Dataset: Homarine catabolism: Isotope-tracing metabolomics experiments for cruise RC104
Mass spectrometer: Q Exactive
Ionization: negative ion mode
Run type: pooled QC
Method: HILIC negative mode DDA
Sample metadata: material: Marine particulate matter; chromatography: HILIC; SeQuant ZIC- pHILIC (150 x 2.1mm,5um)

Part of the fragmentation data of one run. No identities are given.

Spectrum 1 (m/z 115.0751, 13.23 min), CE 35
> 50 %: 115.075
15–50 %: 74.993
≤ 15 %: 70.048	71.013	71.049	73.040

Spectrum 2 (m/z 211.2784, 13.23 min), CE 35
> 50 %: 63.961	64.969	148.112
15–50 %: 92.049	136.043	141.000	146.096	156.011
≤ 15 %: 79.956	93.033	134.027

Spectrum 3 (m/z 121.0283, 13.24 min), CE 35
> 50 %: 121.028
15–50 %: 65.997	93.033	94.992
≤ 15 %: 67.032	82.922	118.914

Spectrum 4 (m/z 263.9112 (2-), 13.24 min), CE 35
> 50 %: 215.937	224.942	237.932	250.922
15–50 %: 74.993	202.947	216.437	225.443	228.926	238.432	246.937	250.412	250.910	251.422	259.428	259.927	263.912	272.916

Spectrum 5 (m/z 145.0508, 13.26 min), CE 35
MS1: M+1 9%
> 50 %: 118.040
15–50 %: 101.023	145.051
≤ 15 %: 64.018	66.993	72.908	77.013	83.049	99.964	100.925

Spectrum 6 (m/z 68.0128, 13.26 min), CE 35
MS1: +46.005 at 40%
> 50 %: 68.013
15–50 %: 50.002
≤ 15 %: 57.795	65.997

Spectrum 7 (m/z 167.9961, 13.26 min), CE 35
> 50 %: 80.964	167.996
15–50 %: 71.013	86.023	150.970
≤ 15 %: 74.993	76.990	78.958	81.952	85.039	140.146

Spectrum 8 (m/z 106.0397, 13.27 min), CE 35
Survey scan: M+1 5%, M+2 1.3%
> 50 %: 106.040
≤ 15 %: 59.995	64.018	65.013	68.023	74.005	79.029

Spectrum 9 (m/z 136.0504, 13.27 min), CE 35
> 50 %: 63.961	65.013	76.919	78.958	96.031	118.040	133.984	136.051
15–50 %: 70.085	70.096	74.099	86.905	106.040	128.970

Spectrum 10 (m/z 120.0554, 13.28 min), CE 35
> 50 %: 120.055
≤ 15 %: 54.939	61.987	69.902	79.029	117.896

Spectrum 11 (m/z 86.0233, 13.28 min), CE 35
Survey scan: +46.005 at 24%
> 50 %: 86.023
15–50 %: 60.570	70.011	73.179	73.182
≤ 15 %: 54.684

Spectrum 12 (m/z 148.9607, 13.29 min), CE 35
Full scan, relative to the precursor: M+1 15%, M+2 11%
> 50 %: 74.993	148.961
≤ 15 %: 75.993	90.970	106.040

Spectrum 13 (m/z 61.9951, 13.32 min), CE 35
> 50 %: 61.987
15–50 %: 61.995

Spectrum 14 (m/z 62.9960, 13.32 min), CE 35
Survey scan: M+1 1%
> 50 %: 62.996
≤ 15 %: 60.992

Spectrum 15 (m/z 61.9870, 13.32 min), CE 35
> 50 %: 61.987
15–50 %: 61.995

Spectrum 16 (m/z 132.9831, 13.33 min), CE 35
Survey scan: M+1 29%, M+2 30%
> 50 %: 132.983
≤ 15 %: 65.013	74.993	82.040	91.029	92.032	93.000	106.040	115.002

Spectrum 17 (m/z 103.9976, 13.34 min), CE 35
> 50 %: 60.008
15–50 %: 70.026	70.102	96.941

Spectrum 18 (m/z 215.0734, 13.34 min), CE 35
> 50 %: 215.074
15–50 %: 66.965	148.961
≤ 15 %: 65.957	74.993	92.049	93.053	132.983	138.039	142.996	144.000	144.008	147.100	149.115	159.011	174.940	188.953	192.951

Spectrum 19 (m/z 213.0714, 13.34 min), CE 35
> 50 %: 64.969	149.116
15–50 %: 63.961	93.053	141.001	142.004	147.100
≤ 15 %: 65.968	66.965	92.049	136.043	137.046	146.097	148.112	156.011	157.015

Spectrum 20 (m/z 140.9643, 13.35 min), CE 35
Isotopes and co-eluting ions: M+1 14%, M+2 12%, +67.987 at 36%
> 50 %: 74.993
≤ 15 %: 63.961

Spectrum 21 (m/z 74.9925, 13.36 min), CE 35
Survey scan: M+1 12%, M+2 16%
> 50 %: 74.993

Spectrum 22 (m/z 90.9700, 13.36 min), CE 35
> 50 %: 90.970
≤ 15 %: 50.002	59.966	60.084	74.914	74.990	83.916	87.017

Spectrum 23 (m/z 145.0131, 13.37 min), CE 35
> 50 %: 118.040
≤ 15 %: 64.018	76.955	83.049	101.023	101.060	102.055	134.124

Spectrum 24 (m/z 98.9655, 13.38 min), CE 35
> 50 %: 51.934	73.086

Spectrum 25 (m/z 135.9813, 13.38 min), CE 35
> 50 %: 135.981
≤ 15 %: 58.042	63.961	69.913	73.076	106.040	118.040

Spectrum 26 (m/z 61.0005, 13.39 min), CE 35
> 50 %: 60.992

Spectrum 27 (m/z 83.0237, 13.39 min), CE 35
> 50 %: 83.024
≤ 15 %: 64.945	65.013	69.942

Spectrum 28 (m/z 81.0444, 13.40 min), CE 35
> 50 %: 81.045
15–50 %: 65.013
≤ 15 %: 64.018	69.936	69.969	73.059	78.958

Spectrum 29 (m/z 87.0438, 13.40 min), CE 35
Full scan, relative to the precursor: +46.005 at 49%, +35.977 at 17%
> 50 %: 87.044
≤ 15 %: 50.452	61.547	69.667	72.905	75.152

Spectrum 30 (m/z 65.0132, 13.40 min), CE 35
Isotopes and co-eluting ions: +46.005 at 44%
> 50 %: 65.013
≤ 15 %: 63.961	64.005	64.969

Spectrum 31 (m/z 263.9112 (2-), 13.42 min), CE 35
> 50 %: 224.942	237.932	250.922
15–50 %: 202.947	215.937	225.443	228.927	238.433	250.910	251.422	259.428	259.927	263.911
≤ 15 %: 74.992	219.081	237.422	246.937	250.412

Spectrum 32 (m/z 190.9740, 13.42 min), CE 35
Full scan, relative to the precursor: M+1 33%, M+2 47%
> 50 %: 190.974
≤ 15 %: 74.993	90.970	132.983	150.958	164.939	172.964

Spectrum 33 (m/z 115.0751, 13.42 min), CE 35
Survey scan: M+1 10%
> 50 %: 115.075
15–50 %: 71.012	71.049	74.993
≤ 15 %: 70.005	70.034	73.040	73.083	87.115	102.932	106.974

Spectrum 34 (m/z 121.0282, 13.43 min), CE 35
> 50 %: 121.028
15–50 %: 65.997	93.033	94.992
≤ 15 %: 52.946	94.029

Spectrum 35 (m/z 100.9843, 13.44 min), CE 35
> 50 %: 74.993
15–50 %: 56.995	58.029
≤ 15 %: 56.918	60.992	66.943

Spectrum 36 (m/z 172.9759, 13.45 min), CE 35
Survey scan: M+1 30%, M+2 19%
> 50 %: 132.983	172.976
15–50 %: 74.993
≤ 15 %: 65.013	90.970	91.029	119.024	132.056	133.984	146.035	149.962	154.947	154.959

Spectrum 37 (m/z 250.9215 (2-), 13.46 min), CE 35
> 50 %: 215.937	224.942	237.932	250.922	276.942
15–50 %: 202.947	211.924	211.952	216.437	224.914	225.442	228.927	232.951	237.905	237.919	238.433	259.926	294.952

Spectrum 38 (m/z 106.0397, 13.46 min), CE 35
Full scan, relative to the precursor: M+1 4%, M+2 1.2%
> 50 %: 106.040
15–50 %: 65.013
≤ 15 %: 59.995	64.018	79.029	102.922	103.919

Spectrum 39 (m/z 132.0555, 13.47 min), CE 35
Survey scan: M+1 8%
> 50 %: 67.029	91.029	132.056
15–50 %: 65.013	71.013	74.993	81.044	105.045	115.002
≤ 15 %: 59.029	63.060	64.018	70.053	73.069	79.956	88.039	90.034	93.000

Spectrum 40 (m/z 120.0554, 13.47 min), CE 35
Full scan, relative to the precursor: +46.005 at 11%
> 50 %: 120.055
≤ 15 %: 55.009	55.910	61.987	79.029	91.984	92.024

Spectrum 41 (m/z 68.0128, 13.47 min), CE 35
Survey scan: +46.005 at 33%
> 50 %: 68.013
15–50 %: 50.002
≤ 15 %: 65.997

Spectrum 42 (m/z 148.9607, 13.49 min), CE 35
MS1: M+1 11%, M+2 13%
> 50 %: 74.993	148.961
≤ 15 %: 90.970	106.040

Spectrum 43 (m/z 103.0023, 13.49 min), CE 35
> 50 %: 59.013
15–50 %: 74.993
≤ 15 %: 73.066	73.070	76.990

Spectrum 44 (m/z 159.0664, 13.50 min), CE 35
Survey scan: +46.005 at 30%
> 50 %: 74.993	78.918	106.040	159.066
15–50 %: 65.013	76.990	93.053	118.040	132.056	132.983	135.982
≤ 15 %: 90.009	90.970	91.029	97.028	115.039	115.075	119.048

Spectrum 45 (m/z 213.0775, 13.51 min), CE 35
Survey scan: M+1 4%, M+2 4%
> 50 %: 213.078
15–50 %: 64.969
≤ 15 %: 63.961	65.968	66.965	92.049	93.053	94.036	136.043	137.046	141.000	142.004	146.097	147.100	148.112	149.115	156.011	157.015

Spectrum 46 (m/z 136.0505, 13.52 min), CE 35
> 50 %: 67.029	133.984	136.051
15–50 %: 61.947	63.961	72.912	93.033

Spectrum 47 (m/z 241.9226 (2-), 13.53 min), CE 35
> 50 %: 74.992	215.944	228.933	241.923
15–50 %: 76.990	228.944	229.434	250.940
≤ 15 %: 64.307	64.350	127.006	216.443	224.959	250.439	330.938	347.272	356.894	439.797

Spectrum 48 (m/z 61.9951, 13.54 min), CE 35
> 50 %: 61.987
15–50 %: 61.995

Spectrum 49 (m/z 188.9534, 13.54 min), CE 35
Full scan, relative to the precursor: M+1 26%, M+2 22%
> 50 %: 148.961
15–50 %: 74.993	132.983
≤ 15 %: 65.013	67.072	82.040	90.970	106.040	147.066	148.051	162.066	174.940	175.967	188.954

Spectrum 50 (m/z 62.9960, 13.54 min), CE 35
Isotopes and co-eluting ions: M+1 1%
> 50 %: 62.996
≤ 15 %: 60.992

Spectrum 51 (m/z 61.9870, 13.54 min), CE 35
> 50 %: 61.987
15–50 %: 61.995

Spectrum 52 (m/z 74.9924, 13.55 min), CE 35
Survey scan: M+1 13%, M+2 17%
> 50 %: 74.993

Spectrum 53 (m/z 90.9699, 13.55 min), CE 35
> 50 %: 90.970
≤ 15 %: 50.002	74.990

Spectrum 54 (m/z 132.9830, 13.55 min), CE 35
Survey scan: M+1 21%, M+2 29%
> 50 %: 132.983
15–50 %: 115.002
≤ 15 %: 65.013	69.050	71.013	72.992	74.993	75.007	89.023	91.029	92.032	93.000	106.040

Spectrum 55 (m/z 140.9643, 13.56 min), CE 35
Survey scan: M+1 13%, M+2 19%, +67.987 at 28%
> 50 %: 74.993
≤ 15 %: 63.961

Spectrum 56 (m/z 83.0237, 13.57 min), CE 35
> 50 %: 83.024
≤ 15 %: 56.000	64.990	76.935

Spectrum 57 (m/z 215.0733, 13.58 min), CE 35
> 50 %: 215.073
15–50 %: 66.965	148.961
≤ 15 %: 65.957	74.993	92.049	93.053	132.983	138.038	139.042	142.996	144.000	144.008	147.100	149.115	159.011	174.940	192.951

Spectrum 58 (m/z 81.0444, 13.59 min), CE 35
> 50 %: 81.045
15–50 %: 65.013
≤ 15 %: 64.018	78.958

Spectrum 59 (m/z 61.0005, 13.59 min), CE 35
> 50 %: 60.992

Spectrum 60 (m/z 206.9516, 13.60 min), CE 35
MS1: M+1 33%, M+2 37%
> 50 %: 206.952
≤ 15 %: 74.993	132.983	148.961	188.942
